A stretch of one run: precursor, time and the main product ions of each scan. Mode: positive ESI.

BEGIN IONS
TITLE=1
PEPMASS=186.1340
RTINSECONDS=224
163.1173 100
186.1302 13
159.9668 13
181.1236 12
117.9780 10
159.0071 8
164.1014 8
153.9538 7
128.9468 7
180.0198 7
174.9941 7
145.1066 6
END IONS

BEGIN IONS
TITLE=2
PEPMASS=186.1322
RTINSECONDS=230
163.1142 100
186.1329 28
145.1031 27
181.1257 16
181.9553 14
107.0518 13
127.0921 12
75.0259 11
159.0087 9
163.9357 8
182.1227 7
140.9985 6
169.0755 6
128.9505 6
158.0013 5
164.1148 5
163.0915 5
112.1114 4
99.0632 4
143.0905 4
146.1053 4
160.9801 4
END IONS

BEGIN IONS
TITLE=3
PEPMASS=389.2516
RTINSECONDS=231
389.2513 100
387.2322 16
362.0222 10
161.0923 10
317.8913 10
330.0839 10
340.9674 9
107.0685 8
253.1600 8
375.9753 8
111.0823 7
308.8411 7
149.0250 6
80.9503 6
177.1069 6
185.0977 6
180.0498 6
217.0616 6
260.9429 6
319.1959 6
151.0722 6
219.1746 6
END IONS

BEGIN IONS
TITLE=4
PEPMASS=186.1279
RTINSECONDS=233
163.1154 100
127.0920 29
181.1236 20
75.0262 15
84.9632 9
79.0196 7
102.9488 6
154.0677 6
155.9747 6
164.1139 6
145.1060 5
142.1308 5
76.0278 5
133.0997 4
180.0183 4
143.9996 4
181.9496 4
109.9648 4
END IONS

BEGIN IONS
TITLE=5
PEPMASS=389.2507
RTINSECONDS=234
389.2522 100
387.2322 12
382.1788 7
222.0405 7
378.3631 7
109.0791 7
308.9397 7
364.9635 7
387.1869 7
196.1041 6
273.9847 6
306.1573 6
126.0897 6
369.3460 6
311.1372 5
322.9816 5
224.9843 5
251.2081 4
274.0198 4
343.1842 4
83.0395 4
202.0773 4
END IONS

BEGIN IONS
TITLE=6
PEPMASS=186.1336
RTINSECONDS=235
163.1153 100
181.1249 38
145.1033 34
127.0947 17
75.0270 11
164.1137 8
182.1293 7
164.0824 7
77.0043 6
126.9883 5
159.9635 5
149.1013 4
97.9911 4
122.0679 4
157.9843 4
143.9768 3
86.0954 3
121.0666 3
161.9465 3
93.0340 3
141.0234 3
END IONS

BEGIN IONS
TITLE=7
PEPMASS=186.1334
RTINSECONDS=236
163.1154 100
181.1252 37
145.1048 23
127.0933 16
117.9824 13
83.0839 10
135.0835 7
107.0544 6
161.1003 6
162.0139 6
164.1187 6
149.0893 6
159.0093 6
84.9599 5
128.0633 5
127.0385 5
145.0559 5
128.0931 5
166.8980 5
75.0249 4
182.1300 4
163.9436 4
END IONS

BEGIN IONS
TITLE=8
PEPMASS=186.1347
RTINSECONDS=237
163.1154 100
127.0933 45
186.1337 34
145.1056 27
181.1231 18
164.1165 16
163.9399 14
93.0371 12
112.1169 12
166.0490 11
149.1292 11
181.9528 10
107.0526 9
79.0228 8
75.0256 7
162.0012 7
177.0158 7
77.0072 6
140.9957 6
161.8237 6
159.0075 5
END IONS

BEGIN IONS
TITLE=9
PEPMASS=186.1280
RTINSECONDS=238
163.1146 100
127.0951 32
145.1066 32
181.1256 22
186.1260 13
161.9739 12
181.9222 11
83.0578 8
161.1016 7
77.0064 6
119.9464 6
79.0215 6
153.0906 6
83.0867 6
128.0945 6
113.0266 5
143.0911 5
171.0973 5
END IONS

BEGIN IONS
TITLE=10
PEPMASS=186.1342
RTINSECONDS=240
163.1153 100
145.1035 32
127.0945 16
186.1339 15
75.0259 11
181.1255 9
110.1090 8
163.9373 7
99.0620 6
77.0021 5
177.0229 5
176.9982 5
115.1177 5
152.0119 5
116.0073 4
165.1215 4
93.0358 4
146.9644 4
111.8937 4
140.1155 4
107.0557 3
164.1206 3
END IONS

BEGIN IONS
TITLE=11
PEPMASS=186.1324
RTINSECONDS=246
163.1169 100
127.0938 47
145.1021 24
181.1245 21
163.0059 17
186.1362 16
126.0508 11
136.9540 11
116.8942 10
175.0287 9
177.0206 9
181.9530 9
159.9997 9
75.0266 9
89.9390 8
164.1238 8
183.7760 8
101.0718 7
95.0154 7
146.1032 7
147.1108 7
168.1413 6
END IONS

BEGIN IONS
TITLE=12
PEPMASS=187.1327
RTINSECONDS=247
163.1162 100
181.1241 53
164.1171 28
145.1049 20
181.9530 19
93.0373 14
175.8948 10
75.0284 9
146.1096 7
84.9633 6
158.9297 6
77.0047 6
114.9709 5
128.0929 5
163.9395 5
139.1107 5
127.0977 5
END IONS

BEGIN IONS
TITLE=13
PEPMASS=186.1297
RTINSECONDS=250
163.1150 100
181.1276 12
186.1317 12
145.1083 9
127.0972 9
75.0245 6
116.9781 4
180.9103 4
183.0562 4
150.9720 4
79.0220 4
142.9631 4
136.9526 3
167.1397 3
79.0531 3
161.0925 3
118.0846 3
128.0918 3
83.0840 3
118.9424 3
93.0329 2
99.0659 2
END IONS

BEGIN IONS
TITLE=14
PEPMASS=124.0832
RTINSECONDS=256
124.0871 100
99.9432 10
84.0436 8
90.9451 8
107.0836 7
117.9544 6
END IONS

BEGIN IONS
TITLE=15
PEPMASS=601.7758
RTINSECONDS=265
133.0843 100
89.0608 71
177.1126 54
124.0792 53
102.0691 31
221.1338 30
265.1669 23
115.0695 21
168.1051 19
87.0432 18
139.0543 16
598.3549 16
134.0907 15
298.1649 15
320.2032 15
541.3199 15
363.3076 13
285.8528 12
146.0945 12
188.1039 12
190.1223 12
367.2192 12
END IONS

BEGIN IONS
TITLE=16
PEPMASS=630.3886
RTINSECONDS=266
89.0592 100
177.1128 80
133.0869 66
155.0999 53
199.1252 48
124.0801 35
221.1417 35
80.0547 31
102.0680 30
254.1434 27
276.1599 27
243.1621 20
168.1096 18
309.1703 16
146.0936 14
200.1337 13
265.1655 13
81.0570 13
342.2083 13
415.2568 12
188.1010 12
341.7134 12
END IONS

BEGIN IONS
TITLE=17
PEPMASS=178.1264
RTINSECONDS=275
119.0516 100
172.9572 65
93.0689 49
154.9563 35
END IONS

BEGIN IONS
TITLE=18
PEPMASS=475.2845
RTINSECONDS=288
475.2882 100
384.4498 14
159.9693 12
159.1156 11
430.9019 11
156.0772 10
461.5371 9
297.7823 9
392.9648 9
460.1927 9
402.9851 8
84.0813 8
261.1669 8
303.1337 8
457.2267 8
473.3009 8
429.2780 7
217.0987 7
304.0241 7
431.2507 7
199.0641 6
252.0214 6
END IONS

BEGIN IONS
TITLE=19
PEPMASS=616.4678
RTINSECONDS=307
287.9482 100
245.9358 77
477.9991 62
540.0036 61
186.9620 60
393.9730 58
475.9902 53
351.9582 50
269.9365 49
247.9337 48
274.9310 47
558.0119 45
309.9491 43
212.9150 42
267.9446 42
413.9774 39
246.9184 39
289.9468 39
227.9265 38
232.9194 36
599.4465 36
229.9224 36
END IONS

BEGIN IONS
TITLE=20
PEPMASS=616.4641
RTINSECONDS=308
245.9362 100
247.9321 72
540.0012 64
616.4665 62
311.9497 41
287.9464 41
229.9235 39
175.1289 38
331.9553 38
227.9278 38
117.0909 37
455.9863 37
246.9219 37
244.9258 36
243.9410 36
289.9386 35
248.9157 34
309.9511 33
393.9669 31
477.9882 30
353.9579 29
228.9086 28
END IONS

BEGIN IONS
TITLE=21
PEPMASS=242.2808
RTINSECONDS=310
242.2827 100
116.9812 9
229.0371 8
155.0703 8
85.1007 6
END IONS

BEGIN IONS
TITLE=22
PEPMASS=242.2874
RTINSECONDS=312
207.1834 100
147.1230 71
157.9893 69
117.0789 64
163.1459 58
87.0452 56
219.0509 56
197.1486 53
223.0681 53
159.0073 51
153.0662 44
141.0951 42
158.0868 36
END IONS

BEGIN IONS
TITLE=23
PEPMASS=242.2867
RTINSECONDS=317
242.2841 100
123.1133 10
159.9915 10
233.1483 10
82.9454 9
140.1354 8
195.1674 7
155.9736 6
END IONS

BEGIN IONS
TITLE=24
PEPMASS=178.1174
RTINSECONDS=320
119.0491 100
144.0330 42
103.0046 39
131.0882 36
136.9299 32
159.0073 26
169.0129 25
91.0522 23
END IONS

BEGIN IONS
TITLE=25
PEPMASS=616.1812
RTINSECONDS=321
616.1846 100
245.9359 94
247.9307 75
248.9177 43
267.9417 40
393.9758 38
540.0096 35
246.9198 35
413.9841 35
557.1781 34
182.9697 34
269.9371 34
289.9441 33
164.9600 31
288.9249 31
287.9451 29
309.9528 26
498.1526 23
290.9269 22
452.2066 22
455.9910 22
285.9543 21
END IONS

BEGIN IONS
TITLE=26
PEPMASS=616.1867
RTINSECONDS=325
616.1781 100
227.9252 32
243.9413 25
245.9357 19
331.9605 18
558.0150 18
373.9636 15
329.9651 14
288.9272 14
540.0023 14
499.1481 13
210.9188 12
269.9414 12
475.9917 12
557.1588 12
274.9270 11
291.9328 11
371.9679 11
252.9298 11
351.9565 10
229.9253 10
498.1476 10
END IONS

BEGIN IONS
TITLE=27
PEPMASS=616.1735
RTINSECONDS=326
616.1734 100
245.9365 72
331.9525 53
540.0051 46
558.0148 44
204.9753 42
557.1735 36
558.1719 36
269.9355 35
455.9901 35
290.9241 32
225.9389 31
287.9574 30
288.9274 28
243.9332 28
267.9372 28
212.9223 22
561.7803 22
291.9415 22
476.0070 22
318.1898 21
246.9201 20
END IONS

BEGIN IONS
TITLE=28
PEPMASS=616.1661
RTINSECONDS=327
616.1744 100
557.1558 40
287.9463 38
393.9723 36
477.9883 34
245.9357 29
212.9189 28
475.9901 28
329.9649 27
455.9757 24
289.9449 24
558.0247 23
247.9296 23
263.9492 22
421.1288 21
334.9305 21
372.9306 19
499.1495 18
227.9260 18
274.9418 17
558.1543 17
201.1682 17
END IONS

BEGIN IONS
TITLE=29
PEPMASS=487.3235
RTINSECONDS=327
487.3240 100
485.2754 14
435.5356 12
455.0435 12
369.1771 11
382.8759 10
178.1182 9
310.9498 9
365.1454 9
466.1593 9
245.9689 8
357.2315 8
419.1715 8
209.1309 8
394.1713 8
447.1715 8
159.0205 7
455.0006 7
360.0382 7
442.1974 6
467.1725 6
387.1371 6
END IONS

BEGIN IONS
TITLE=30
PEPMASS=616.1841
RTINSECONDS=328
212.9153 100
287.9470 94
247.9314 61
557.1648 51
289.9390 47
245.9350 45
227.9226 41
243.9371 41
285.9568 40
244.9303 36
393.9713 36
191.9585 35
413.9827 34
497.1340 32
614.1919 31
185.9790 30
351.9619 29
274.9325 29
204.9764 26
331.9500 26
475.9984 26
195.9138 25
END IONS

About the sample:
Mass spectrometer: maXis
Study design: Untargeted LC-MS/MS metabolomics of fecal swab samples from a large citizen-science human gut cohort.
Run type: blank
Project: AmericanGut3K dataset
Keywords: Fecal
MassIVE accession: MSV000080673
